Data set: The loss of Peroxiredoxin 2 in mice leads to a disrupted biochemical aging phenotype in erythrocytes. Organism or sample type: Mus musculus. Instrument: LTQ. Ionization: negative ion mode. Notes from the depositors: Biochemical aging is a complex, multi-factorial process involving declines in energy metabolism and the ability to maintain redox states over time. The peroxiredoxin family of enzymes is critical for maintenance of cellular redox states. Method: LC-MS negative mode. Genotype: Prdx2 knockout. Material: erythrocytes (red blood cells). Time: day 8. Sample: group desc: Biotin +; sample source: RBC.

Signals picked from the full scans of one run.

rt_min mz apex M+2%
0.55 265.0 4.5e5 2
0.55 530.8 5.4e4 4
0.55 132.1 6.7e4 -
0.55 339.0 1.7e4 -
0.57 185.0 1.3e5 -
0.57 167.0 2.6e4 -
0.57 450.8 2.5e4 -
0.59 362.7 2.9e4 -
0.61 195.0 3.7e5 -
0.61 292.8 1.9e5 -
0.61 390.6 1.6e5 6
0.61 488.5 1.1e5 -
0.61 586.5 3.8e4 -
0.61 171.1 3.6e4 -
0.61 130.1 1.9e4 -
0.61 143.0 2.1e5 -
0.61 506.1 2.7e4 -
0.61 603.6 2.3e4 -
0.63 708.8 9.0e4 19
0.63 565.1 3.1e4 -
0.63 806.7 2.7e4 28
0.63 146.1 2.2e4 -
0.64 611.1 1.6e5 -
0.64 207.0 3.0e4 -
0.64 613.2 2.6e4 -
0.64 133.0 2.4e5 -
0.64 302.9 4.3e4 -
0.65 462.6 3.4e4 -
0.65 517.4 3.1e4 -
0.65 461.6 3.1e4 -
0.65 460.0 2.7e4 -
0.65 197.9 2.5e4 -
0.65 354.5 2.0e4 -
0.66 195.8 7.9e4 -
0.66 193.8 5.8e4 -
0.66 515.4 3.6e4 -
0.66 462.1 3.6e4 -
0.66 460.5 3.1e4 -
0.66 464.6 2.8e4 -
0.66 513.0 2.6e4 -
0.66 141.0 2.3e4 -
0.66 329.1 1.8e4 -
0.66 99.2 1.7e5 -
0.67 396.4 3.4e4 -
0.67 155.0 2.4e4 -
0.67 200.9 1.9e4 -
0.67 111.0 1.9e4 -
0.68 125.1 1.4e5 -
0.68 119.1 1.2e5 -
0.68 305.1 1.1e5 -
0.68 633.3 7.6e4 -
0.68 127.1 6.2e4 -
0.68 202.8 5.4e4 -
0.68 612.3 4.4e4 -
0.68 347.0 3.5e4 -
0.68 649.6 3.4e4 -
0.68 671.4 3.4e4 -
0.68 600.6 2.9e4 -
0.68 204.9 2.8e4 -
0.68 654.9 2.6e4 -
0.68 433.9 2.4e4 -
0.68 430.0 2.4e4 -
0.68 477.8 2.3e4 -
0.68 400.5 2.2e4 -
0.68 487.6 2.2e4 -
0.68 529.8 2.2e4 -
0.68 598.3 2.2e4 -
0.68 378.5 2.1e4 -
0.68 524.6 2.1e4 -
0.68 445.5 2.1e4 -
0.68 546.3 2.0e4 -
0.68 578.1 2.0e4 -
0.68 526.6 1.9e4 -
0.68 476.6 1.8e4 -
0.68 523.4 1.7e4 -
0.68 712.6 1.6e4 -
0.68 145.0 4.5e5 -
0.68 244.8 2.1e5 9
0.68 228.8 2.0e5 -
0.68 350.6 8.5e4 18
0.68 344.6 8.4e4 -
0.68 366.6 8.2e4 -
0.68 129.1 6.7e4 -
0.68 266.8 6.4e4 -
0.68 250.8 4.8e4 -
0.68 450.6 4.4e4 -
0.68 472.7 4.3e4 -
0.68 456.6 4.0e4 -
0.68 360.6 4.0e4 -
0.68 334.7 3.9e4 -
0.68 650.4 3.7e4 -
0.68 388.7 3.6e4 -
0.68 428.7 3.5e4 -
0.68 549.7 3.4e4 -
0.68 649.1 3.4e4 -
0.68 412.6 3.4e4 -
0.68 466.7 3.3e4 -
0.68 312.6 3.3e4 -
0.68 647.9 3.1e4 -
0.68 590.7 3.0e4 -
